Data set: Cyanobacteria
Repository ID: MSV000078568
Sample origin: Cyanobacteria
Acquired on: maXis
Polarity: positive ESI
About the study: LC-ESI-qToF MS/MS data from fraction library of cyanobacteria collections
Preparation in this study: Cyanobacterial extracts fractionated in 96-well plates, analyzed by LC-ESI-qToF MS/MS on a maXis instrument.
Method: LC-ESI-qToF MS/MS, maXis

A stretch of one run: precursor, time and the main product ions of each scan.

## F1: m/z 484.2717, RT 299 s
218.0583: 4
424.2243: 11
426.2194: 6
456.2493: 8
474.1925: 4
480.2269: 7
481.2338: 100
482.2354: 39

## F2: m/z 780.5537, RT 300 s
180.1005: 11
248.1294: 8
249.1302: 12
259.1430: 8
317.1849: 19
322.7047: 100
323.2050: 49
324.7031: 11
325.7087: 8
494.1913: 8
533.2941: 8
550.3306: 59
550.8337: 33
551.3278: 37
551.8231: 24
552.3284: 17
552.8317: 12
553.3170: 9

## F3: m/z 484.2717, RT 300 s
123.0421: 5
218.0538: 4
364.2147: 5
424.2262: 12
425.2313: 6
426.2204: 8
456.2476: 11
480.1577: 5
480.2279: 8
481.2343: 100
482.2350: 34

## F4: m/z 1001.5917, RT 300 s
322.7048: 28
323.2054: 10
434.1925: 8
438.1698: 9
440.1852: 7
478.2321: 100
479.2337: 32
480.2287: 43
481.2418: 15
494.1923: 7
540.2049: 11
542.2021: 15
548.1556: 7
548.2184: 11
550.3275: 14
550.8260: 8
551.3203: 8
551.8268: 9

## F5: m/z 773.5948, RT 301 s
239.1125: 55
250.0406: 46
314.2345: 45
314.7073: 44
316.7093: 45
322.7065: 100
478.2358: 97
481.2338: 50
524.3091: 59
530.2054: 56
535.1561: 51
542.8337: 49
550.3290: 95
550.8296: 48
551.8321: 84
628.4456: 49
732.3573: 83
739.2228: 45

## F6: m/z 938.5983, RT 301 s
478.2339: 89
479.2365: 49
480.2317: 100
481.2333: 33

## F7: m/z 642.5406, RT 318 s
158.9690: 93
162.0470: 88
226.9481: 77
308.0079: 75
308.2174: 93
327.1828: 70
350.8876: 84
387.1823: 84
393.3024: 73
403.1377: 84
443.2787: 71
470.1379: 100
471.9733: 70
532.2639: 77
546.3668: 68
588.4100: 70
596.4204: 70
639.3095: 77

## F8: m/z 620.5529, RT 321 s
109.0976: 7
222.1901: 14
250.1811: 100
251.1860: 17
252.1813: 8
363.2642: 62
364.2722: 33
377.2786: 16
406.9221: 8
427.8355: 7
466.7057: 8
476.3547: 14
490.3602: 28
491.3747: 9
531.8326: 8
549.7394: 7
603.4426: 25
604.4385: 12

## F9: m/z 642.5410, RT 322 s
126.1141: 65
135.0020: 66
206.1184: 80
206.1498: 100
218.1208: 71
226.9527: 83
273.1647: 65
281.9391: 80
289.1817: 77
390.1753: 65
399.2517: 68
433.2729: 100
502.8563: 77
518.3862: 94
568.2886: 89
580.9330: 78
584.3287: 69
624.4505: 66

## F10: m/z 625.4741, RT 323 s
169.0978: 32
206.0670: 50
250.1815: 62
251.1840: 100
252.1780: 37
260.1266: 39
271.1491: 34
311.1482: 50
378.2680: 34
378.2951: 31
418.8816: 34
446.9351: 38
478.2055: 38
478.2447: 33
498.3375: 34
540.3832: 42
603.7952: 34
616.9056: 38

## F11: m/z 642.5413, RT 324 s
179.1158: 43
181.1240: 41
202.1837: 37
329.7142: 42
335.1852: 37
336.9471: 44
393.2823: 100
394.2768: 96
417.3192: 46
435.9443: 44
454.7851: 39
470.8197: 50
489.8279: 37
515.3672: 39
548.7458: 37
571.3903: 37
576.5961: 51
588.8540: 44

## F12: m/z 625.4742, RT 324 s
132.9849: 30
224.1927: 23
226.9529: 24
250.1767: 40
251.1824: 100
252.1819: 47
270.9788: 23
274.1357: 26
305.1787: 23
321.2068: 28
364.2610: 24
425.9072: 29
430.9070: 23
493.3734: 26
524.9623: 33
576.7872: 31
595.3711: 29
623.4316: 27

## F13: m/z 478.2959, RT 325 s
147.0800: 33
156.0919: 43
166.0866: 32
199.0750: 36
219.0710: 45
249.1443: 32
250.1843: 67
283.0394: 38
363.2616: 100
403.6651: 40
404.1050: 42
417.7542: 43
420.8549: 35
435.3214: 38
442.2570: 34
447.7557: 36
453.1783: 36
476.3448: 69

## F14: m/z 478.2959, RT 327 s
202.0817: 56
250.1797: 69
251.1785: 34
349.9263: 45
361.0382: 39
363.2758: 30
369.3121: 39
399.7566: 43
408.2956: 32
414.2556: 37
430.8366: 37
435.2796: 41
445.2790: 37
449.0574: 42
450.1924: 32
476.2215: 75
476.2883: 38
476.3492: 100

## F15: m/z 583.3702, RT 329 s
201.1012: 7
227.2056: 8
228.1844: 7
229.1171: 7
264.1791: 6
284.0877: 7
329.1106: 6
339.2662: 6
340.2513: 7
366.2400: 6
370.1356: 6
417.1900: 12
511.6255: 7
565.2986: 7
572.3458: 8
580.0521: 6
581.3658: 100
583.3628: 14

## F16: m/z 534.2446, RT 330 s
133.1040: 56
147.0826: 68
180.1075: 55
188.1068: 54
213.1038: 55
249.1502: 67
265.1567: 56
401.0542: 67
403.2558: 55
406.8811: 59
498.1999: 77
512.0757: 62
515.2551: 56
515.3607: 83
516.3515: 69
517.3641: 78
532.1700: 100
532.3829: 69

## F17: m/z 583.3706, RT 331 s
191.0986: 14
247.1471: 14
285.1046: 15
316.1620: 12
321.1347: 13
339.2633: 16
370.1217: 19
417.1962: 13
418.1719: 28
447.7336: 13
495.2407: 12
498.2475: 23
512.9402: 17
536.2501: 14
552.0684: 21
566.2932: 13
581.3654: 100
581.4594: 15

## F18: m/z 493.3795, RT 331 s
154.9576: 29
162.0918: 100
208.1345: 46
231.0637: 25
240.8841: 28
250.8867: 21
263.1417: 18
285.1786: 25
314.0252: 21
381.1881: 38
413.2633: 19
442.4192: 20
446.1525: 39
447.1528: 32
448.1329: 21
449.2211: 20
468.3091: 24
490.2188: 19

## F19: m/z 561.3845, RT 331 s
137.0141: 7
168.1001: 8
199.1588: 6
209.0478: 7
224.1628: 100
225.1658: 9
233.0764: 11
242.1846: 7
261.1411: 10
266.8635: 9
274.8966: 7
288.9172: 14
322.2625: 7
424.9019: 15
437.2488: 9
457.2826: 7
467.1602: 7
512.3410: 7

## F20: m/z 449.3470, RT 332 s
111.0408: 72
128.0406: 77
154.0672: 60
158.9611: 58
199.0873: 73
215.0893: 58
217.1047: 60
217.8441: 65
218.0762: 58
226.1808: 80
231.0305: 63
267.1757: 60
269.1470: 100
330.7006: 63
332.8643: 73
365.9352: 62
403.1607: 80
420.2460: 60

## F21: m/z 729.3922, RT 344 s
133.9800: 49
226.9565: 49
265.9671: 47
267.9242: 50
292.9969: 48
314.1451: 47
317.0295: 47
342.6572: 65
432.2122: 53
454.2962: 68
473.2135: 51
482.2159: 47
542.7203: 50
564.2693: 100
588.3505: 47
595.2612: 47
681.4220: 60
681.5674: 53

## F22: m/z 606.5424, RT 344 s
67.0992: 7
109.1006: 9
137.0961: 13
196.1305: 11
222.1845: 18
248.1585: 8
250.1802: 100
251.1844: 24
268.9642: 12
363.2638: 73
364.2653: 16
475.2545: 9
476.3476: 36
476.4177: 8
477.3476: 10
478.3541: 13
589.4285: 9
604.2632: 8

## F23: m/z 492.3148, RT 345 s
158.1042: 54
166.0041: 65
173.0611: 80
226.9505: 69
227.1934: 55
245.0370: 51
288.9276: 100
309.8712: 54
325.2341: 53
375.2585: 52
376.8559: 52
377.8918: 64
400.0583: 51
405.1528: 54
413.2800: 60
469.2268: 57
490.3510: 57
490.5316: 55

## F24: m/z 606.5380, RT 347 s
109.1015: 13
137.0963: 10
159.1134: 6
192.9979: 6
222.1881: 29
226.9558: 6
248.1577: 6
250.1812: 100
251.1868: 7
324.9066: 6
335.1397: 6
363.2658: 44
364.2679: 13
476.3443: 11
477.3521: 12
478.3589: 7
589.4357: 7
590.4163: 8

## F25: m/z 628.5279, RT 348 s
114.0777: 54
134.9990: 54
190.9072: 56
303.2292: 49
307.2650: 53
328.1809: 49
379.2670: 100
415.8086: 48
416.2875: 59
457.3049: 58
470.2283: 60
477.9530: 57
501.0906: 49
517.3417: 62
610.4770: 56
617.2903: 49
620.3691: 70
626.3953: 49

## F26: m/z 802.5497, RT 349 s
287.1283: 29
354.2386: 29
371.0654: 31
376.1878: 100
378.2076: 32
394.2060: 38
496.8539: 31
611.8434: 35
643.3700: 34
690.3948: 34
700.4207: 40
713.4471: 36
735.7928: 31
738.8834: 29
745.4234: 30
749.9584: 30
756.8892: 39
775.4609: 29

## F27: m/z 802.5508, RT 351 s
163.0142: 47
199.1430: 49
288.1537: 51
289.1786: 47
330.9112: 50
334.1914: 49
376.1864: 85
444.7874: 47
524.2311: 73
555.2848: 71
578.3206: 46
614.3513: 50
649.3090: 49
664.3345: 63
680.3185: 100
681.3207: 81
699.4089: 55
700.4154: 95

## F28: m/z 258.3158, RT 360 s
147.0061: 32
151.1091: 24
156.1078: 24
172.9341: 27
187.1676: 26
200.9330: 27
202.9916: 22
207.1689: 25
212.1039: 23
213.1281: 35
215.1430: 24
215.9084: 22
217.0091: 29
237.9450: 25
256.2599: 62
256.2997: 100

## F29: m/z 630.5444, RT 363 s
224.1668: 31
226.9516: 30
263.1887: 32
274.1302: 33
274.8159: 43
288.9274: 43
306.2025: 30
379.2675: 58
433.4351: 29
451.2367: 34
460.3444: 33
500.3433: 30
534.2905: 30
537.8563: 30
591.7740: 31
627.3365: 34
627.3826: 29
628.4363: 100

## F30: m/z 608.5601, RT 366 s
224.2000: 19
250.1811: 5
252.1957: 100
253.2002: 26
365.2779: 54
366.2807: 16
478.3625: 15
479.3671: 11
591.4440: 11
592.4526: 10

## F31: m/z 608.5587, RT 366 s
224.1995: 8
252.1953: 100
253.1991: 12
365.2788: 36
366.2826: 11
478.3623: 19
479.3660: 8
591.4487: 5

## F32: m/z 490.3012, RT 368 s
158.9702: 48
185.0344: 46
188.0837: 63
218.1483: 44
264.1773: 42
288.9290: 52
308.9069: 53
313.1882: 41
321.1756: 65
323.7017: 47
337.7008: 57
377.0932: 41
383.6906: 51
409.1855: 43
415.2818: 42
439.2393: 41
476.3498: 55
488.3210: 100

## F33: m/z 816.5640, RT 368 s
107.9627: 79
209.0351: 72
270.9831: 75
347.1932: 81
391.1986: 74
413.2649: 95
431.2381: 74
472.2892: 77
615.3497: 91
619.6761: 74
629.4525: 81
630.4544: 91
631.4509: 100
646.4253: 77
664.4107: 79
713.4169: 95
714.4169: 81
788.4777: 77

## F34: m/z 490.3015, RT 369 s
140.8195: 54
162.0270: 96
216.9392: 55
254.1515: 48
263.9962: 54
288.9211: 100
323.1363: 51
390.0305: 69
397.2986: 58
397.3343: 48
403.1622: 52
430.8621: 53
437.1837: 55
438.2299: 72
453.2931: 56
480.2444: 60
481.8853: 53
487.3651: 52

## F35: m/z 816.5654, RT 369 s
158.9751: 67
288.1537: 61
372.1865: 59
390.2000: 93
409.2176: 71
456.8161: 60
540.8644: 63
591.3770: 72
631.4430: 59
655.3690: 59
678.3618: 67
695.3383: 100
714.4210: 75
720.3965: 60
753.0642: 61
754.8344: 79
772.3582: 61
813.1001: 85

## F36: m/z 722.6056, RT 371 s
121.0654: 87
135.0824: 95
191.1498: 97
207.1408: 67
215.0589: 80
216.9774: 68
220.9966: 67
223.1791: 80
247.2108: 75
248.2147: 77
249.8589: 77
503.1647: 100
519.8827: 77
641.3297: 72
662.3917: 77
674.2433: 90
706.4830: 75
720.4905: 75

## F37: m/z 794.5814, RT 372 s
134.0959: 100
135.1022: 16
180.1014: 43
198.1096: 24
199.1167: 17
220.1707: 54
262.1424: 46
263.1452: 15
268.1573: 14
295.1987: 36
311.1960: 14
331.2007: 51
333.2063: 17
359.1962: 35
360.2050: 14
409.2524: 14
445.2799: 19
472.2845: 39

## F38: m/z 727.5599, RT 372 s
151.0728: 62
155.0657: 61
155.0830: 59
226.9500: 100
262.1793: 65
387.1791: 69
425.3250: 59
427.1819: 77
450.2547: 56
519.7057: 76
527.3087: 58
571.3002: 58
612.7612: 58
627.8064: 77
634.6904: 58
654.6152: 61
678.4296: 54
724.9490: 56

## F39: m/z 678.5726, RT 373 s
163.1087: 31
165.0940: 31
199.0509: 45
201.0717: 36
229.1397: 35
247.2083: 79
291.2291: 43
307.1155: 36
309.9886: 31
358.3562: 41
374.1548: 35
380.9633: 39
398.2473: 31
404.9102: 30
570.3399: 42
592.2922: 32
661.4512: 100
675.8976: 42

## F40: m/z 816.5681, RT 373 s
288.1560: 19
390.1985: 100
391.2057: 22
538.2542: 22
678.3461: 31
694.3398: 44
695.3420: 19
713.4257: 48
714.4245: 53
759.4330: 29
760.4326: 23
795.4678: 18

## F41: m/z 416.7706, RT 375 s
142.0240: 54
220.1660: 63
235.0798: 65
247.1769: 100
253.0889: 72
272.0192: 66
286.1454: 52
303.1404: 71
304.1357: 70
321.1519: 68
322.1642: 61
365.7090: 60
388.1952: 84
406.1603: 75
409.2540: 88
409.7162: 83
410.2181: 93
415.1115: 70

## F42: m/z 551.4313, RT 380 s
166.1265: 68
186.0837: 78
235.0786: 63
273.1070: 55
290.9353: 58
303.2818: 68
311.1391: 63
312.1156: 55
353.1662: 56
417.2148: 72
420.2197: 55
425.2119: 86
430.1074: 63
432.2352: 58
465.2456: 100
467.2700: 62
479.2647: 63
509.3167: 60

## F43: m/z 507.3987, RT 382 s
144.0756: 62
155.0669: 60
185.1321: 56
230.1079: 60
236.0925: 57
243.1210: 52
245.1138: 60
312.0558: 57
335.1502: 60
416.7119: 100
417.2107: 57
419.7099: 52
421.2187: 79
422.2289: 72
454.2263: 51
457.6678: 56
465.3364: 59
465.8172: 52

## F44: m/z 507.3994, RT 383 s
142.0669: 91
155.0634: 62
155.0857: 62
186.0836: 70
224.1018: 92
228.1273: 70
232.1286: 100
311.1988: 71
371.8687: 65
385.1541: 79
392.8066: 76
398.1882: 62
417.2057: 91
421.2523: 80
439.1588: 79
449.8013: 80
492.3866: 91
505.3346: 70

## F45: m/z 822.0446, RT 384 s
817.4528: 20
818.4577: 100
819.4614: 40
820.4628: 6

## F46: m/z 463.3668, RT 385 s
111.0823: 94
121.9188: 70
147.0863: 77
156.0759: 72
180.1735: 91
188.1032: 92
199.0906: 78
232.0802: 77
250.8732: 70
270.9936: 77
294.1003: 77
374.1901: 83
376.1557: 84
377.1887: 100
408.1768: 84
409.7299: 100
416.7072: 73
424.7064: 83

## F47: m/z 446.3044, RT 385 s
203.0832: 51
207.1383: 56
219.9895: 55
226.9857: 56
229.1884: 56
261.1048: 54
333.0955: 53
342.1331: 53
349.2064: 65
360.0162: 51
373.1862: 59
377.1211: 56
381.2709: 53
394.2317: 56
409.7179: 67
415.1895: 64
416.7052: 100
428.2815: 58

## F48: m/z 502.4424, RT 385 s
180.9864: 34
191.0869: 29
200.1167: 45
219.1728: 28
220.9349: 26
227.9550: 35
246.0619: 72
263.0891: 26
291.2253: 34
298.9108: 28
359.2039: 79
387.8457: 27
388.0731: 31
396.2770: 27
405.6601: 33
441.1587: 30
446.2302: 37
485.3441: 100

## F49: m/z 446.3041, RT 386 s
132.9863: 66
135.0063: 71
189.1362: 65
201.0494: 65
219.1698: 75
229.1521: 72
254.1393: 78
258.8524: 65
324.2236: 84
343.1680: 69
394.2514: 100
394.6861: 75
397.2598: 100
410.2415: 65
416.7274: 76
417.7150: 82
431.2761: 72
443.3387: 65

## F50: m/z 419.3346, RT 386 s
127.1545: 38
134.0951: 38
171.0653: 31
188.0595: 30
230.0174: 36
317.3330: 32
322.1612: 30
322.6649: 32
335.1940: 30
339.1620: 30
355.6536: 33
365.1956: 50
365.7015: 31
388.7003: 31
410.7172: 30
416.7111: 100
417.2087: 73
417.7126: 55

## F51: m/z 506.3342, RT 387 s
150.0694: 85
156.0014: 94
177.1123: 79
181.1228: 71
243.1179: 84
259.1154: 77
284.2943: 76
339.1289: 85
391.6795: 85
399.1815: 84
406.7707: 85
422.2166: 73
439.1588: 100
441.2712: 73
446.9363: 73
490.3708: 84
504.2683: 79
504.3577: 76

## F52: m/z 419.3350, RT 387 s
112.0463: 62
135.0965: 72
157.0894: 71
168.0349: 72
209.1764: 65
281.9038: 71
322.7042: 68
326.3604: 81
333.1635: 74
350.8963: 74
354.9446: 62
371.8878: 59
378.1765: 70
393.8523: 87
399.7820: 62
416.7070: 100
417.2137: 71
417.4546: 70

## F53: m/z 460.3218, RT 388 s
101.0038: 38
135.0756: 42
171.0428: 43
196.0921: 60
199.0905: 44
210.1156: 42
249.1521: 42
261.2268: 40
267.2038: 60
301.2856: 40
315.1763: 100
337.1640: 68
356.0701: 41
358.6505: 53
377.2038: 42
400.2635: 41
408.2529: 39
419.1857: 40

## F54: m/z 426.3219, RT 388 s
95.0859: 10
109.1176: 12
120.0845: 10
124.0791: 10
169.0403: 42
171.0405: 21
171.0715: 10
186.0705: 14
211.1379: 11
215.1234: 10
285.8766: 10
375.8969: 10
392.2356: 100
393.2397: 27
394.2325: 33
395.2359: 21
407.2239: 10
424.2625: 12

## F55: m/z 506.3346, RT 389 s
132.0951: 70
136.0904: 95
160.0787: 72
171.0611: 95
204.0625: 70
232.0861: 85
350.1177: 68
359.1631: 95
387.6573: 92
432.0573: 93
434.1879: 72
437.1179: 70
451.9941: 72
455.2404: 70
467.3387: 68
470.2871: 100
478.2687: 75
503.2500: 85

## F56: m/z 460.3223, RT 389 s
123.0815: 42
148.0821: 44
166.0521: 48
173.1362: 45
189.1580: 38
199.0900: 38
220.9377: 53
250.1801: 54
262.8953: 39
315.1770: 100
316.1826: 46
377.8398: 54
398.2239: 48
419.2371: 41
441.0288: 50
443.8497: 53
446.2214: 44
457.3018: 41

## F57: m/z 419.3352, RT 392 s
186.9232: 56
204.0937: 51
224.9097: 54
245.1199: 46
282.8801: 63
291.1218: 47
293.1299: 57
306.1610: 58
326.2452: 63
337.1273: 54
342.6519: 54
343.2267: 47
350.8887: 51
354.8657: 48
392.9208: 57
416.7123: 70
417.2079: 100
417.7147: 51

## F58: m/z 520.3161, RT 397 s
95.1013: 71
204.0595: 86
244.1612: 96
291.2303: 95
302.8242: 95
304.2351: 89
314.1786: 77
321.9001: 62
328.1815: 89
384.1898: 77
387.0265: 75
404.8503: 75
498.3204: 96
503.3701: 82
504.3322: 84
517.3602: 91
518.2055: 71
520.3221: 100

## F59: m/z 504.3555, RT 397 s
126.0640: 77
167.1075: 98
191.1746: 80
224.9991: 80
226.9493: 86
232.1284: 91
259.1179: 82
324.9023: 75
346.2782: 77
356.2650: 100
364.2413: 73
423.7262: 79
437.2327: 95
448.3040: 80
468.3195: 75
485.3601: 96
501.3026: 73
502.3720: 79

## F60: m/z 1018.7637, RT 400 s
134.0946: 10
180.1035: 18
214.1440: 17
244.1301: 15
283.1988: 51
284.2042: 19
293.1875: 13
311.1941: 63
312.2002: 21
424.2736: 11
444.2887: 17
445.2834: 13
472.2792: 100
473.2852: 40
474.3011: 15
475.2786: 10
557.3783: 11
585.3628: 34
